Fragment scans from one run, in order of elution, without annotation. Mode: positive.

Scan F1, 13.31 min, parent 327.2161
(115.957;10.6)
(149.030;9.7)
(192.865;13.6)
(210.879;9.8)
(215.881;11.2)
(217.874;11.0)
(220.860;17.3)
(222.854;18.0)
(228.883;11.0)
(233.889;14.5)
(235.889;14.3)
(238.866;10.1)
(245.872;10.3)
(256.881;10.6)
(261.881;12.6)
(263.877;10.8)
(325.200;42.3)
(327.216;100.0)

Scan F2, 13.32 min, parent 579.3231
(154.958;7.0)
(168.143;8.3)
(182.041;7.5)
(213.959;7.0)
(255.038;9.7)
(294.922;10.4)
(327.216;7.4)
(328.851;9.9)
(373.216;12.3)
(378.176;8.0)
(423.301;7.1)
(433.032;7.2)
(441.135;8.8)
(516.312;11.0)
(535.256;11.2)
(537.514;7.1)
(557.864;7.8)
(579.327;100.0)

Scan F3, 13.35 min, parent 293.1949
(90.971;10.2)
(98.955;10.1)
(100.955;6.6)
(115.958;100.0)
(117.954;59.3)
(118.961;6.9)
(119.949;17.1)
(122.094;6.8)
(132.960;6.9)
(133.969;17.0)
(147.983;6.8)
(157.082;6.4)
(158.953;7.8)
(165.117;7.2)
(198.868;7.5)
(211.943;12.3)
(229.948;18.7)
(247.959;11.2)

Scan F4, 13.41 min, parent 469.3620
(90.971;5.1)
(142.994;12.3)
(154.969;5.6)
(162.983;5.4)
(209.055;5.6)
(214.243;6.5)
(241.067;6.0)
(273.041;5.4)
(295.098;5.3)
(301.166;5.8)
(307.090;5.1)
(339.158;5.3)
(353.152;5.3)
(353.221;5.3)
(399.101;5.3)
(404.228;5.3)
(467.510;7.7)
(469.362;100.0)

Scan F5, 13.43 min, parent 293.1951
(76.930;9.2)
(90.972;8.6)
(115.959;100.0)
(116.963;18.1)
(117.955;80.6)
(119.951;11.9)
(121.949;13.6)
(126.128;8.8)
(131.988;9.4)
(135.962;13.7)
(181.108;7.9)
(187.040;10.2)
(194.109;8.6)
(211.938;20.8)
(229.948;31.9)
(231.941;11.8)
(247.952;16.7)
(249.955;9.3)

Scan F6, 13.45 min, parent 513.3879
(155.014;5.2)
(179.040;4.9)
(199.016;4.4)
(256.244;14.3)
(294.992;4.3)
(315.069;4.4)
(327.215;4.4)
(341.098;4.6)
(343.206;8.1)
(343.779;4.7)
(344.222;4.3)
(367.268;5.7)
(379.187;4.4)
(397.078;4.5)
(411.820;4.6)
(488.541;5.0)
(511.559;4.6)
(513.388;100.0)

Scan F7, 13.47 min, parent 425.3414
(78.908;6.1)
(139.993;5.8)
(152.988;7.2)
(155.009;8.7)
(156.970;8.3)
(158.988;7.2)
(167.027;7.8)
(175.001;9.5)
(181.018;9.1)
(183.041;6.3)
(184.998;12.1)
(195.059;6.5)
(198.996;9.6)
(205.023;6.2)
(215.038;6.1)
(309.184;5.7)
(341.186;5.9)
(425.343;100.0)

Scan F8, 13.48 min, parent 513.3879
(90.975;6.7)
(150.999;4.7)
(193.006;4.9)
(210.178;4.6)
(232.119;5.8)
(241.049;4.6)
(256.251;7.9)
(319.808;5.5)
(321.777;4.8)
(327.215;7.5)
(329.225;6.2)
(341.098;4.9)
(343.207;8.6)
(424.790;5.3)
(467.316;4.6)
(510.325;5.2)
(511.291;5.4)
(513.390;100.0)

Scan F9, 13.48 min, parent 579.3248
(149.132;8.1)
(176.059;10.8)
(200.078;8.8)
(243.093;7.5)
(277.018;7.5)
(298.297;8.9)
(301.120;9.2)
(323.186;10.5)
(327.213;23.8)
(329.218;7.9)
(339.017;7.8)
(345.211;7.9)
(373.214;14.8)
(384.202;8.2)
(394.138;7.7)
(474.931;7.5)
(513.401;9.7)
(579.324;100.0)

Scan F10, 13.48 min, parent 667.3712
(126.936;12.1)
(158.952;9.5)
(186.900;9.4)
(217.125;9.7)
(270.182;9.2)
(277.117;9.4)
(289.140;9.2)
(315.183;9.5)
(345.190;9.9)
(347.250;9.2)
(366.127;12.0)
(373.207;10.0)
(378.237;10.7)
(383.150;9.2)
(437.178;11.8)
(574.759;10.2)
(665.334;11.0)
(667.373;100.0)

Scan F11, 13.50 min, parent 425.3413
(100.957;6.5)
(134.990;6.4)
(136.983;6.0)
(141.019;6.2)
(142.994;6.4)
(145.003;7.4)
(156.970;8.1)
(170.988;9.8)
(174.979;18.7)
(176.977;7.9)
(184.999;11.7)
(188.994;16.6)
(191.017;7.5)
(213.041;8.8)
(287.146;8.7)
(289.130;8.1)
(423.198;7.1)
(425.340;100.0)

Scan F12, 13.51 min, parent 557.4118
(176.967;8.7)
(185.040;8.9)
(200.998;10.1)
(233.064;11.6)
(280.126;10.5)
(288.988;13.7)
(310.122;8.7)
(315.172;10.3)
(326.171;9.4)
(334.011;10.7)
(343.213;14.6)
(365.124;9.2)
(365.181;10.5)
(371.217;17.0)
(371.232;13.7)
(419.143;9.4)
(454.320;9.8)
(557.415;100.0)

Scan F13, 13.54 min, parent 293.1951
(115.959;100.0)
(116.967;8.6)
(117.954;51.3)
(119.949;16.0)
(124.079;6.3)
(126.964;6.4)
(130.997;6.2)
(133.969;11.8)
(135.964;16.7)
(136.110;8.9)
(158.955;6.1)
(206.074;6.2)
(211.935;6.0)
(213.931;8.4)
(229.950;21.8)
(247.962;9.6)
(249.953;6.1)
(291.253;7.5)

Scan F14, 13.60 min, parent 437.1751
(154.982;5.9)
(171.991;5.9)
(172.973;6.1)
(184.881;6.1)
(187.022;6.2)
(188.999;8.6)
(197.050;6.0)
(209.110;7.4)
(297.144;6.1)
(302.068;6.5)
(303.105;8.2)
(313.151;6.2)
(326.173;6.4)
(333.168;5.9)
(349.086;5.9)
(373.216;7.1)
(435.171;6.4)
(437.175;100.0)

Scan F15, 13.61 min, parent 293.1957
(105.064;8.3)
(115.959;100.0)
(116.071;10.5)
(117.955;93.4)
(118.960;8.1)
(119.951;12.8)
(121.835;7.9)
(121.956;8.4)
(128.955;7.7)
(133.966;13.7)
(135.962;15.4)
(198.860;7.8)
(211.933;20.8)
(213.932;12.7)
(229.949;23.0)
(230.945;8.8)
(246.852;7.7)
(291.188;8.8)

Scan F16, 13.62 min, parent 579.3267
(123.040;11.7)
(125.062;10.0)
(200.233;11.4)
(283.132;9.6)
(319.080;10.9)
(327.213;9.8)
(331.046;10.0)
(343.198;11.6)
(347.116;11.2)
(371.199;10.3)
(373.215;11.6)
(413.190;10.3)
(445.063;11.0)
(473.144;10.5)
(531.378;11.0)
(531.928;12.6)
(536.586;10.9)
(579.323;100.0)

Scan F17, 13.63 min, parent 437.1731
(121.025;7.7)
(130.994;8.6)
(131.076;7.8)
(158.986;9.5)
(188.992;7.4)
(203.089;7.4)
(233.067;9.2)
(299.107;8.5)
(303.114;13.7)
(309.100;7.6)
(311.137;9.4)
(319.083;10.0)
(325.194;10.4)
(327.209;12.0)
(369.179;8.8)
(395.119;9.1)
(435.317;11.4)
(437.172;100.0)

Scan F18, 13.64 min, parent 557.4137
(102.122;7.3)
(194.084;7.3)
(219.070;7.3)
(239.077;7.6)
(255.052;10.8)
(277.149;7.3)
(287.105;7.4)
(291.174;7.3)
(297.065;7.7)
(325.198;11.8)
(327.212;13.0)
(341.205;8.2)
(343.198;7.2)
(389.235;7.6)
(468.300;7.3)
(517.209;7.8)
(543.426;8.2)
(557.413;100.0)

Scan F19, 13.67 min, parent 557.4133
(180.992;7.8)
(184.977;7.2)
(203.848;7.1)
(229.091;6.3)
(232.979;7.1)
(233.064;16.9)
(273.074;6.5)
(325.196;7.0)
(336.145;8.7)
(343.214;8.0)
(355.220;6.6)
(361.183;7.4)
(391.186;6.7)
(469.233;6.3)
(487.127;6.6)
(490.110;6.3)
(554.219;7.0)
(557.411;100.0)

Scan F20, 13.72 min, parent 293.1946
(105.062;6.6)
(115.958;100.0)
(116.966;13.1)
(117.954;57.0)
(117.980;7.1)
(118.953;8.8)
(119.950;10.5)
(126.963;14.2)
(133.970;14.7)
(135.967;7.8)
(150.123;7.3)
(211.937;18.9)
(211.959;6.8)
(221.061;6.2)
(229.947;15.3)
(231.936;6.5)
(247.972;6.5)
(291.268;6.6)

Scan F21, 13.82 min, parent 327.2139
(116.969;18.5)
(181.049;8.8)
(192.865;13.7)
(202.861;8.5)
(210.876;14.1)
(212.868;9.1)
(215.880;20.3)
(216.880;14.4)
(217.876;13.2)
(220.856;8.4)
(228.882;9.2)
(230.861;14.7)
(233.889;26.2)
(235.880;13.2)
(238.866;22.2)
(243.868;18.7)
(261.889;9.9)
(327.214;100.0)

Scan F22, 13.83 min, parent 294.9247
(76.929;13.0)
(115.958;100.0)
(116.944;7.9)
(116.964;11.4)
(117.954;89.1)
(118.956;16.4)
(119.045;7.5)
(119.949;42.5)
(126.959;14.6)
(133.967;11.9)
(135.967;11.6)
(153.972;12.0)
(158.958;7.7)
(211.935;10.8)
(229.947;22.2)
(231.939;12.0)
(247.958;14.6)
(248.957;8.9)

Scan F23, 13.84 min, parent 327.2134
(115.959;14.8)
(158.967;7.3)
(202.858;6.0)
(210.875;5.3)
(212.876;5.9)
(215.879;13.8)
(217.874;10.1)
(220.859;11.5)
(228.883;7.5)
(230.855;7.9)
(233.887;11.1)
(237.886;5.2)
(238.866;6.2)
(243.130;5.1)
(261.882;11.6)
(266.158;4.8)
(325.200;21.6)
(327.214;100.0)

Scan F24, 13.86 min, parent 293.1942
(90.881;8.4)
(97.949;9.0)
(98.065;10.6)
(115.958;100.0)
(117.955;82.9)
(118.959;7.1)
(119.883;7.0)
(119.950;16.7)
(125.959;9.4)
(126.956;12.3)
(132.956;7.7)
(158.957;7.2)
(174.981;7.3)
(198.226;9.7)
(211.934;7.8)
(213.930;10.3)
(229.945;24.9)
(239.889;10.2)

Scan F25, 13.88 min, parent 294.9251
(76.930;8.0)
(87.051;11.3)
(91.056;9.6)
(98.959;8.9)
(104.108;9.1)
(115.959;100.0)
(117.954;73.2)
(118.953;15.3)
(119.947;33.9)
(126.048;9.9)
(126.976;8.0)
(133.969;14.0)
(135.959;9.1)
(185.995;9.9)
(211.936;30.5)
(213.929;22.5)
(229.943;30.7)
(293.174;8.1)

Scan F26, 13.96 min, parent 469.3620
(132.978;5.0)
(147.000;5.1)
(191.104;4.9)
(215.113;4.7)
(241.033;4.5)
(249.170;4.4)
(269.202;4.6)
(280.887;4.5)
(299.158;4.4)
(300.979;4.4)
(330.231;4.4)
(353.129;5.1)
(380.159;4.6)
(466.513;13.0)
(467.138;5.0)
(467.241;5.6)
(467.512;8.6)
(469.363;100.0)

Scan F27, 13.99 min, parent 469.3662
(157.008;6.0)
(167.070;5.3)
(169.020;4.8)
(181.936;4.4)
(192.110;4.8)
(201.103;5.0)
(263.136;4.8)
(293.173;6.5)
(295.151;4.8)
(295.967;5.7)
(304.030;4.9)
(336.781;4.8)
(381.177;4.8)
(424.258;4.5)
(430.174;4.5)
(466.514;10.6)
(467.517;11.7)
(469.367;100.0)

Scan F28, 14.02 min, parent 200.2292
(96.932;6.5)
(96.949;7.0)
(100.108;6.5)
(116.139;21.4)
(117.141;7.0)
(129.084;5.4)
(132.954;5.8)
(133.948;5.4)
(137.126;6.1)
(142.153;9.3)
(147.073;5.7)
(148.986;8.5)
(150.969;8.4)
(158.966;10.4)
(159.083;6.0)
(160.965;8.3)
(187.104;5.4)
(200.229;100.0)

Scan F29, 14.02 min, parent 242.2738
(86.096;3.2)
(95.054;3.0)
(100.108;37.7)
(101.110;3.7)
(128.140;2.8)
(130.154;12.9)
(142.153;100.0)
(143.157;14.3)
(161.088;2.9)
(173.103;4.2)
(175.111;3.8)
(184.198;27.0)
(185.202;3.4)
(186.214;48.1)
(187.218;8.8)
(191.014;3.5)
(198.215;3.7)
(242.274;81.2)

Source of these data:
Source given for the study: environmental samples
Instrument: maXis
Preparation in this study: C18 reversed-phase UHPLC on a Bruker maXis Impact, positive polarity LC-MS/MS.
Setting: cave
Material: bacterial isolate
Project: Cave Bacteria Metabolic Profiling
Accession: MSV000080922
